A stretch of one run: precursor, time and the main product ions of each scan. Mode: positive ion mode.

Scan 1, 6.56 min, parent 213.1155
100.9297:100
101.0337:29
105.0684:31
107.0430:30
107.0799:18
108.0820:32
108.9381:23
108.9807:25
109.0306:41
109.0631:71
109.1052:18
110.0819:36
117.0604:39
121.1065:30
124.1053:36
125.9594:27
130.0595:88
132.0882:19
133.9239:53
133.9570:21
134.9008:26
138.0670:24
142.0211:37
144.9127:21
145.0870:26
157.0917:22
158.8931:18
167.0428:35

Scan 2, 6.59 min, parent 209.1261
102.0787:29
102.9985:29
105.0366:34
105.0659:55
107.0434:46
107.9265:35
108.0722:29
109.1021:80
109.9611:65
111.0832:43
114.9785:31
115.0767:40
116.8550:32
116.9906:23
117.0257:21
117.0488:21
118.9169:39
125.0538:45
130.0616:33
133.0515:34
133.0895:29
135.0437:62
141.0510:100
141.1210:23
144.9959:53
146.0878:33
151.0312:64
154.8719:33

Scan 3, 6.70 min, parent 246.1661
100.9306:74
105.0667:26
107.0846:100
108.0863:33
109.0923:19
111.0608:32
116.9982:31
118.0623:18
119.0877:29
119.9200:16
123.0822:44
123.1159:35
132.0836:35
133.0854:16
134.0994:27
135.0929:16
140.9551:38
141.0693:13
142.9526:19
160.1259:15
176.0907:19
180.1147:21
182.8733:22
184.1019:17
184.9153:24
191.0637:19
193.0352:14
226.0938:16

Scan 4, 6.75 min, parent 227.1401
100.0189:20
100.1088:48
100.9385:100
100.9794:37
105.0651:54
107.0868:29
109.0616:86
114.9681:40
115.0591:40
116.9981:21
120.0145:37
120.0403:34
120.0646:23
120.9617:57
121.0987:41
123.0823:68
130.0104:37
130.0603:29
133.8786:40
134.9918:52
136.9815:60
137.0145:38
137.0418:26
138.0125:26
138.0546:24
138.9590:39
143.0959:21
144.9962:39

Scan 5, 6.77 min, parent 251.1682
101.0674:21
105.0258:15
105.0679:21
105.1064:26
106.0163:30
106.0730:23
107.0789:24
107.1106:16
115.0640:22
116.9924:52
118.0014:19
119.0080:17
119.0893:21
120.0870:29
121.0575:18
123.0822:16
125.0146:25
127.0541:16
128.0602:29
131.9248:19
133.0627:50
134.8904:100
137.0782:15
146.0002:18
153.0579:21
158.9714:19
161.0797:18
223.0783:23

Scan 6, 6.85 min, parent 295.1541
100.1237:22
108.9145:24
111.0468:43
113.9511:64
114.9565:26
118.9145:42
123.0783:35
123.9633:35
132.9346:24
133.9153:34
134.0620:25
134.8982:53
136.9248:100
136.9503:28
137.9623:71
140.9129:24
142.0551:28
143.0826:35
145.0675:29
150.9481:28
153.0205:35
157.9607:34
166.0744:54
175.1053:41
177.0704:28
177.9630:22
180.0510:22
195.9599:24

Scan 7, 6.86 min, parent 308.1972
100.9362:21
110.9562:20
110.9969:23
116.9711:56
116.9904:42
124.0932:21
125.1080:28
128.9532:23
131.0052:17
131.0333:18
133.0579:19
134.9846:18
136.9465:19
138.0868:15
144.9169:23
152.8983:18
156.1008:33
157.0964:17
157.9518:26
162.0898:19
164.0643:20
167.0760:44
172.9266:20
188.9080:67
195.0476:23
196.1332:100
197.1309:17
225.0197:17

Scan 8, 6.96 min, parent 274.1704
100.9302:100
101.0546:41
102.9327:36
105.0673:78
109.0693:46
111.0423:22
111.0715:31
113.0660:29
113.9672:53
114.9406:33
114.9863:22
116.9600:29
119.0785:24
121.0610:27
123.0879:30
124.9521:40
133.8932:51
134.8920:53
136.0863:27
138.0941:21
145.0597:37
146.0879:23
148.9050:47
149.9105:41
171.9622:24
172.9552:100
174.9514:61
180.0371:32

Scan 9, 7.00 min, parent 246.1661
100.9282:100
105.0722:12
107.0824:55
107.1107:15
108.9096:16
109.0662:50
112.9685:13
114.9577:15
115.0584:11
116.9724:10
117.0761:21
119.0809:16
121.1042:15
122.0834:10
124.1163:11
128.8688:24
137.0867:10
140.9183:9
140.9490:20
142.0770:27
143.0535:13
147.1205:16
157.0837:21
158.0644:12
158.0972:12
190.1518:20
230.1476:15
230.1881:10

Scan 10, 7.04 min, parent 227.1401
100.9318:47
100.9549:83
100.9783:31
101.0518:19
102.9548:33
105.0740:30
106.0726:28
107.0913:76
107.9500:62
108.0579:27
109.0687:69
109.0956:27
111.0408:22
118.9158:21
119.0191:68
119.0669:24
120.9574:24
122.1014:36
123.0786:100
128.0611:17
130.0284:34
130.0723:18
133.9981:37
135.0791:33
142.0637:18
152.9079:28
175.0650:22
181.0531:25

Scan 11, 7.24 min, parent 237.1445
102.9918:59
104.9331:36
104.9587:23
105.0685:79
105.1116:21
106.0720:33
108.0601:24
108.9705:100
109.0633:90
110.9782:67
116.9936:46
117.0722:32
119.0807:35
121.0063:26
123.0615:59
129.0695:24
130.0311:72
134.8864:74
136.8964:44
136.9366:23
145.0736:22
149.9106:26
153.0535:54
162.8984:51
162.9254:23
166.0606:23
176.1134:21
177.9891:50

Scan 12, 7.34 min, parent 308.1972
100.9611:15
100.9827:34
107.0870:17
109.0592:13
114.0346:13
114.0983:15
115.0647:16
116.9830:34
118.9361:19
118.9724:26
120.0801:26
124.9500:20
131.9292:16
135.0156:14
135.0776:15
136.9288:28
136.9648:13
138.0919:23
140.0767:16
147.0712:25
152.9043:17
166.9328:13
170.0263:19
185.0269:15
188.9065:15
196.1315:100
197.1351:18
202.9995:14

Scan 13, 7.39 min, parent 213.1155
100.9347:21
104.9248:52
104.9541:82
105.0193:12
105.0721:68
109.0603:80
109.0917:30
113.9431:30
114.9398:19
115.0571:49
116.0505:17
116.9786:12
120.9095:24
121.9815:29
123.0775:37
131.9307:100
131.9899:13
133.9179:13
134.1019:18
135.0753:12
136.9147:14
137.0920:27
153.0431:30
153.8545:17
166.0443:21
167.0615:23
168.0774:40
197.8864:12

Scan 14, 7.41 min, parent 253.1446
100.9277:33
101.9704:42
105.0685:95
106.0744:41
107.9280:53
109.0602:44
116.9928:65
117.0676:39
119.0783:28
120.1002:38
120.9537:83
122.9574:31
123.0785:63
131.9320:45
133.0982:100
136.9287:41
137.0522:43
137.1010:30
139.0781:43
142.1189:28
155.0507:62
156.0759:40
158.0680:26
159.1145:56
164.9379:50
177.1037:37
181.0623:31
195.1323:29

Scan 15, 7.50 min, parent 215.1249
100.9301:45
100.9580:10
101.0551:22
107.0538:31
109.0820:10
116.9752:11
119.0364:17
120.9474:30
120.9702:25
122.9422:20
126.9710:18
131.0739:100
131.9295:65
132.9035:18
134.8552:15
134.8910:16
137.0850:14
144.0371:13
144.0805:26
144.1184:9
145.8774:15
153.0594:20
153.0841:12
158.0609:17
162.8307:10
173.0172:16
174.1285:45
176.8761:20

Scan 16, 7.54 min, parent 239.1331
100.9282:17
105.0318:17
105.0727:32
106.0274:14
106.0701:14
107.0501:24
108.0742:18
110.0965:100
111.0748:26
111.0926:23
112.9667:19
114.9781:23
115.0562:13
116.9949:31
119.0784:16
120.0529:27
120.9491:24
122.9836:24
123.0822:52
124.0559:17
125.1040:15
136.0480:14
138.8904:36
139.0533:61
140.0428:32
145.0621:14
155.1145:21
156.1213:14

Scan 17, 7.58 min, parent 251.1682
100.9299:43
100.9947:27
102.9943:26
105.0691:72
106.0801:20
109.0668:94
109.0888:56
109.1172:20
110.0583:33
113.9177:23
116.0584:34
116.9926:37
118.9201:37
120.0858:32
121.0132:22
121.0831:32
123.0880:100
128.0609:35
129.0614:51
134.8899:20
137.0926:28
141.0630:29
147.0822:34
148.9171:45
159.0759:22
173.1012:20
190.1060:22
206.1041:22

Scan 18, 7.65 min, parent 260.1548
100.9318:36
102.0545:16
105.0720:20
107.0846:95
107.1305:23
109.0632:54
111.0406:21
111.0831:40
113.9660:22
118.9205:32
119.0870:99
120.9592:35
121.0905:25
122.9543:33
123.0723:19
123.1086:18
129.0689:26
131.0416:25
133.1041:20
140.9474:100
142.0786:17
149.1036:31
164.0449:18
174.9624:21
180.9360:18
191.0077:16
202.1199:20
232.0686:36

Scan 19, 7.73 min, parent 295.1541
105.0673:100
113.8879:46
113.9589:62
121.0793:60
126.9454:34
128.9369:62
130.9153:38
136.9316:35
138.9211:57
141.9142:38
142.0801:31
143.9968:49
146.0895:42
154.9020:80
161.0053:87
167.8846:31
168.9897:32
171.1029:37
176.8899:34
178.0614:30
178.9108:64
186.1175:59
190.0901:32
206.0549:36
212.1314:31
216.1536:88
216.1881:42
242.1114:39

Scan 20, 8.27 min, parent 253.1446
104.9535:24
105.0669:44
109.0619:49
110.9867:38
111.0429:65
111.0717:28
113.9625:20
115.0532:46
116.9958:30
117.0691:23
119.0038:26
119.0870:27
120.9503:100
123.1047:32
126.9832:25
128.0583:20
129.0648:32
134.8946:24
137.0502:33
137.0844:35
144.0877:22
148.0993:69
150.9285:20
170.0273:36
179.0719:20
192.0441:55
203.8045:27
228.0786:50

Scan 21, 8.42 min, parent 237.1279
105.0727:100
106.0714:83
108.9753:72
109.9648:45
116.9815:25
117.0647:37
118.0012:27
119.0874:26
120.8697:38
121.0241:21
121.0690:19
122.0328:37
122.0756:22
123.0707:20
130.0586:30
130.9530:36
131.0654:38
133.0530:19
133.1019:20
134.0909:22
136.8916:34
138.1243:31
144.0938:37
158.0888:38
164.0491:26
192.0532:39
193.0352:22
196.0666:38

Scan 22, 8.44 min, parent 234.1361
100.9307:43
102.9961:85
103.0194:30
103.0531:40
103.9507:21
105.0625:21
106.0610:48
109.0584:36
110.0556:42
113.9670:32
114.9971:24
116.9751:100
117.0707:39
119.0867:40
129.0800:41
132.0366:21
132.0791:26
134.0954:38
134.8989:57
135.0414:27
146.0822:47
146.1035:36
148.8974:37
152.8987:26
164.0554:42
173.1134:25
175.9179:28
176.0554:22

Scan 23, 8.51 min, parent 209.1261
101.9651:25
101.9817:30
102.9971:81
103.0440:94
103.9983:25
105.0340:66
107.0854:100
108.0757:29
111.9115:52
114.0358:20
116.9987:68
118.9167:38
120.9600:55
122.0594:35
123.0723:35
123.0986:39
126.0476:39
127.0309:39
130.9211:24
131.0768:78
132.9039:46
133.0285:52
133.0555:24
138.0899:29
153.9041:27
166.0509:23
175.0590:33
192.0927:21

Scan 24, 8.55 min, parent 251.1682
100.9613:16
100.9764:13
101.9696:13
105.0686:100
106.0740:18
106.9611:17
107.0500:25
107.0772:18
115.0530:33
116.9884:15
117.0709:45
118.9170:48
120.9504:17
121.0576:25
123.0717:25
127.0380:18
127.9375:12
131.0475:20
133.0897:24
134.1000:22
134.8897:19
135.0012:13
144.9145:20
148.0966:17
150.0983:20
151.9204:18
152.8995:17
160.0777:13

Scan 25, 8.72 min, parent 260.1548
101.0625:27
105.0713:31
106.9544:27
107.0612:31
108.0527:46
109.0998:98
113.0099:22
114.9489:23
118.9192:49
119.0865:50
120.9514:25
121.0679:20
121.1021:44
123.0811:100
131.0103:19
132.9034:24
133.1011:30
138.9061:21
145.0916:34
149.0936:44
156.9512:38
159.0647:20
162.0805:25
172.0450:19
175.9679:36
192.9840:27
196.9717:22
202.1504:53

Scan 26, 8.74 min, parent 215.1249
101.9587:25
105.0645:100
105.1132:20
106.0694:40
107.0834:74
110.9606:19
111.0415:18
115.0557:83
119.0835:35
119.1160:42
119.9796:53
123.0824:46
127.0523:50
128.0572:56
128.8990:31
129.0625:16
131.9269:38
131.9541:20
132.9346:35
133.9247:70
134.0571:16
134.9059:17
145.0831:46
145.1172:21
151.0453:67
154.0263:22
157.0776:26
209.8457:32

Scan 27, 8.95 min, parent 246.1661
100.9246:100
100.9419:73
104.0454:31
105.0690:84
106.9232:40
107.0857:90
109.0673:25
109.0974:48
110.0645:71
110.0858:31
111.0465:42
117.0634:30
119.0846:90
119.1435:20
121.0915:49
122.1029:23
122.9494:47
124.0679:23
128.0632:78
129.0350:33
132.0478:48
134.8914:29
134.9656:22
146.0904:44
164.0554:64
165.0541:19
176.1053:27
210.0594:24

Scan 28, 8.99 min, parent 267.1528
101.0544:17
105.0738:25
107.0888:30
109.0680:24
110.0669:28
111.0811:48
115.0565:17
116.9271:38
116.9909:100
117.0290:20
117.0670:39
118.9146:58
119.0033:19
119.0864:28
121.0619:20
123.0470:18
123.0765:45
127.0370:25
128.0636:22
134.8927:23
148.9281:27
152.9061:40
160.9216:35
161.1251:24
174.0985:23
195.1002:24
203.7999:25
242.1227:52

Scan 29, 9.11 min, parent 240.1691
100.0732:28
100.9291:41
100.9692:24
104.0580:21
105.0677:47
107.0849:56
109.0664:41
110.0953:100
111.0773:29
111.0952:18
115.0531:35
119.0071:25
119.0804:15
120.9511:64
121.0557:20
123.0721:54
124.0785:25
127.0281:19
137.0250:22
140.0555:14
140.9498:18
142.8846:40
144.0916:24
150.0198:16
150.9072:19
155.1137:35
195.1509:49
195.1764:25

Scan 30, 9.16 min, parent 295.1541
103.0531:60
105.0692:93
107.0444:100
107.0829:37
108.9902:49
111.0339:94
111.0680:39
114.9569:47
118.9246:75
119.0120:68
122.1008:55
122.9885:40
123.0778:76
127.0329:49
131.0437:83
133.0695:44
133.9065:61
134.8972:41
136.9317:44
136.9919:53
138.9142:52
139.1037:60
144.9177:59
150.9167:62
174.0970:56
178.0713:55
180.0705:40
239.0879:37

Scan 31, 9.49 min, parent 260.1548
100.0468:44
105.0669:100
106.0710:12
107.0456:22
108.9669:18
109.0704:34
109.1121:24
113.0560:13
115.0490:13
116.9856:17
119.0847:21
119.1078:21
121.0686:21
121.0967:30
123.0806:25
128.9455:17
133.0995:22
134.8875:14
134.9942:26
138.9973:46
140.9509:16
146.9524:15
154.0872:13
159.1186:16
165.9488:19
174.0690:17
174.9566:24
189.0606:20

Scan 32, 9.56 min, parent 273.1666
100.9301:23
100.9626:19
107.0791:20
113.9441:22
116.0498:22
119.0798:15
120.9518:18
121.0945:46
122.9959:23
123.0424:29
123.0725:27
123.1264:15
124.0787:14
128.8810:18
130.0622:27
133.0950:17
135.0795:15
137.0570:15
138.9600:16
140.9609:23
144.9542:34
147.0547:16
152.8971:26
154.0538:14
162.9724:14
172.9563:100
173.9637:23
201.1018:14

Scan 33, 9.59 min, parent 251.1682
100.9325:55
101.0590:50
105.0732:25
109.0936:38
110.0633:67
110.1051:29
114.9469:50
116.9278:44
116.9835:79
118.9326:27
119.0090:100
119.0828:27
123.0823:92
125.9554:50
128.0058:35
128.0656:60
130.9850:71
131.0768:28
133.0212:36
133.0930:52
147.9497:33
148.0873:51
152.9015:45
152.9357:28
157.1119:48
194.0459:46
197.0556:31
214.8185:62

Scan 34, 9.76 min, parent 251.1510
104.1104:25
104.9912:23
105.0176:15
105.0680:52
108.9100:11
116.9928:24
118.9175:45
119.0841:100
119.9665:20
119.9860:13
123.0352:27
123.0850:34
123.1162:21
125.0626:12
131.0880:59
132.0833:15
133.0671:12
134.8891:48
136.0835:13
137.0364:14
142.0714:21
146.0992:14
152.9011:24
159.1115:18
160.1019:15
164.1051:9
175.0908:12
196.9599:11

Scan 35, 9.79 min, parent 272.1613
100.9481:50
101.0583:44
105.0752:44
106.0706:34
107.0422:38
107.0907:29
110.9861:50
111.0410:100
114.9418:30
119.0851:52
120.9917:29
121.0608:43
122.9523:29
123.0796:76
128.0568:28
129.0154:30
132.9555:26
133.1049:37
134.0941:32
136.8860:33
144.9559:46
145.0975:36
147.1064:45
161.0975:45
172.9545:79
172.9837:32
174.9530:44
201.0959:32

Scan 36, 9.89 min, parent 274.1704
100.9342:17
105.0629:36
106.9462:25
108.0959:37
109.0687:34
109.0940:33
111.0430:38
113.9742:35
120.0807:27
121.0993:17
123.0751:47
130.0687:14
131.0550:19
132.0169:18
132.8895:16
139.0751:57
140.9534:50
143.0890:18
144.9574:48
147.1137:14
152.9082:16
153.0876:17
172.9537:100
174.9580:31
178.0408:15
179.1018:55
196.1024:21
228.1396:15

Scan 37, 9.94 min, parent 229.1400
100.0324:27
100.9333:66
100.9550:27
101.9314:59
103.0528:100
104.9523:31
108.0582:38
108.0910:32
108.9821:24
110.9644:26
112.8954:26
112.9524:25
120.9615:28
121.1033:38
122.9599:38
123.0934:18
127.0704:16
129.0583:47
132.0520:21
132.0735:26
134.0953:20
138.9604:34
140.0515:20
146.0760:20
149.0390:31
152.9138:27
158.0913:20
171.0520:33

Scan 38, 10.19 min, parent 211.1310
100.9257:49
100.9614:23
105.0662:100
107.0888:20
109.0656:61
109.0972:50
110.0728:27
113.9223:17
115.0470:43
116.0504:64
116.9831:20
117.0733:68
118.0774:27
121.0200:17
122.9710:57
124.0585:20
131.9268:50
132.0841:19
134.8931:77
134.9864:21
136.8945:67
141.0430:59
141.0875:31
152.0384:77
154.0689:27
171.0453:18
183.0610:16
186.0924:40

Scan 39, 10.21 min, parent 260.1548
103.9925:68
105.0353:36
105.0686:37
107.0831:84
109.0633:40
109.0961:67
111.0820:73
111.1260:33
113.0090:39
115.0551:70
117.0689:69
119.0790:100
123.0798:38
125.0933:32
130.0771:39
130.8829:35
131.0105:46
133.0957:49
134.0984:45
135.0953:43
140.9525:33
145.8994:31
146.9602:60
147.1278:43
148.9097:58
156.9227:31
157.8730:47
187.0699:46

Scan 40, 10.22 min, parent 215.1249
100.9311:40
104.9470:27
105.0688:21
107.0729:51
108.9557:22
109.0952:57
109.9781:55
110.9744:31
111.0241:23
112.9674:25
117.0422:65
121.0913:18
122.1056:74
126.0437:46
128.0050:45
130.0600:20
131.0595:53
131.9272:24
133.9251:100
133.9454:64
143.0447:22
144.0802:27
145.0701:30
151.0826:18
157.0730:38
160.1007:29
174.0960:54
197.2028:21

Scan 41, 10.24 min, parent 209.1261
103.0583:100
105.0019:32
105.0327:44
105.0710:29
106.0664:75
107.0910:19
108.0798:37
108.9599:21
119.0871:29
121.0611:28
121.0930:30
123.0784:67
126.0319:40
126.0534:24
127.0467:38
130.9588:31
131.0656:35
133.0596:22
133.0873:39
134.8888:40
135.0866:36
135.1204:19
136.1032:20
136.1439:19
137.0835:26
138.0299:47
158.0870:23
193.0448:23

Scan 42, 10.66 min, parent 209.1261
103.9720:35
104.0566:35
104.9997:25
105.0330:77
106.0322:29
106.0600:29
107.0314:40
107.0790:100
119.0934:51
119.1174:30
120.0412:39
120.9542:59
120.9848:23
121.0548:40
121.0952:27
122.0934:23
123.0512:37
128.0380:29
130.8873:23
132.0596:32
133.9249:22
134.8917:25
136.9333:76
139.0425:40
163.1301:26
165.0967:23
183.0563:32
198.0955:27

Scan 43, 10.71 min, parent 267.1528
105.0712:44
107.0515:44
107.0707:55
108.0770:28
108.9120:39
111.0812:55
115.0525:39
117.0005:25
117.0692:38
119.0042:32
119.0827:100
119.1168:32
121.0900:50
122.0555:32
123.0395:44
123.0951:39
125.0521:37
127.9891:38
128.9452:36
131.0863:30
133.1030:31
134.8883:24
135.0762:25
142.9401:26
144.9127:66
147.0982:35
151.0714:34
168.1082:26

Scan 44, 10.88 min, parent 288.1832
105.0619:48
107.0908:44
108.0846:35
109.0655:78
109.0973:100
111.0749:55
112.9674:31
116.9762:32
119.0848:79
120.9488:28
123.0049:28
123.0769:70
125.0593:37
126.9781:40
132.9669:35
137.0551:43
140.9157:79
144.9148:68
145.9029:32
150.0583:36
154.0874:37
154.9660:37
156.8529:44
165.1226:50
182.9188:53
183.0180:45
195.0967:25
198.9294:60

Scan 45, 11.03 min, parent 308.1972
101.0617:37
109.0642:50
109.1016:25
114.9756:38
115.9889:25
121.0630:17
123.0745:48
125.1066:16
126.1163:20
135.0876:21
137.0588:17
139.8809:24
143.0844:61
148.9644:20
152.8961:39
160.9593:25
165.8721:24
170.0553:15
171.9721:18
182.9020:22
196.1309:100
197.1346:42
204.9017:20
209.0331:17
212.8354:24
223.1285:17
225.1258:27
239.1263:20

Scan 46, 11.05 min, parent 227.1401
100.9318:100
100.9545:44
105.0672:60
105.1074:12
106.0717:27
106.1188:14
107.0418:12
107.0853:59
108.0512:44
108.9754:22
109.0818:33
115.0582:14
121.1078:34
123.0863:98
124.0889:15
125.0606:15
125.0870:15
129.0505:16
132.0432:12
135.0849:45
135.1447:13
135.9958:18
139.0385:18
147.8682:15
148.0941:20
155.0801:21
188.1319:28
197.1076:15

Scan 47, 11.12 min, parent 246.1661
100.9275:100
102.0288:19
105.0717:68
105.9669:44
107.0843:38
107.9765:28
108.0758:54
108.9847:28
109.0632:28
110.9126:16
111.0448:16
111.0770:50
113.9739:23
115.0465:27
119.0818:39
120.9111:21
121.1025:35
122.9388:60
123.0483:44
123.0794:42
123.1135:17
131.0669:16
137.0560:20
140.0086:16
140.9388:23
149.0741:28
158.0937:33
231.1525:22

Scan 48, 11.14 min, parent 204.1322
100.9605:77
101.0091:40
102.9985:51
105.0588:61
108.0724:57
117.0624:58
118.0571:73
119.0902:37
120.0777:35
121.0879:80
121.1227:29
121.9726:50
128.0538:77
130.0709:60
130.1046:21
131.0689:79
140.9493:53
144.0735:28
144.0992:22
145.0917:29
145.9625:92
146.0890:53
160.1094:100
160.1537:37
173.1000:65
173.1352:25
176.0804:32
177.0180:45

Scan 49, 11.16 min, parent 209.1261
102.0175:26
103.0033:56
104.0564:15
105.0314:75
105.0673:56
107.0741:46
108.0819:18
108.9194:17
109.0638:17
110.0698:13
115.0556:59
115.1107:12
116.9918:45
117.0633:100
117.1407:12
120.9742:15
122.0890:25
123.0770:27
126.9476:24
126.9654:20
128.0664:20
130.0265:58
139.1351:18
143.0686:31
154.0453:12
166.0756:15
174.9483:12
195.0996:21

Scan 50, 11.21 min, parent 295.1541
105.0763:53
106.0750:53
107.0904:53
109.0696:89
114.9567:68
118.9454:49
119.0718:32
120.9894:82
123.0728:47
124.0661:60
126.9375:63
126.9806:48
135.1017:42
137.0998:35
138.9587:68
142.0515:47
149.0561:36
153.0266:40
154.1208:33
163.0665:42
164.9243:70
175.9091:52
191.1030:49
192.8334:48
192.8912:37
211.1374:36
267.0723:100
267.1632:35

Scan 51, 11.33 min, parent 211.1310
103.0536:67
103.1086:14
104.0726:17
105.0690:22
108.0752:58
109.0717:54
109.0976:45
109.8801:26
109.9657:36
115.0483:50
116.0660:13
119.0828:100
119.1392:14
120.0792:39
120.9454:52
121.0545:57
121.0993:26
122.0905:58
126.9242:16
129.0710:48
134.8873:49
136.8917:32
142.1441:18
150.1288:35
150.1687:13
158.1042:39
158.9895:27
168.0654:46

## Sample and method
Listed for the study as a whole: rat, mouse
Acquired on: 6530 QTOF/MS
Preparation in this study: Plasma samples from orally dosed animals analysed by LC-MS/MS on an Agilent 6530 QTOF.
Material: plasma
Time: 1 h
Title: sildenafil oral dosing in vivo data at rat, mouse
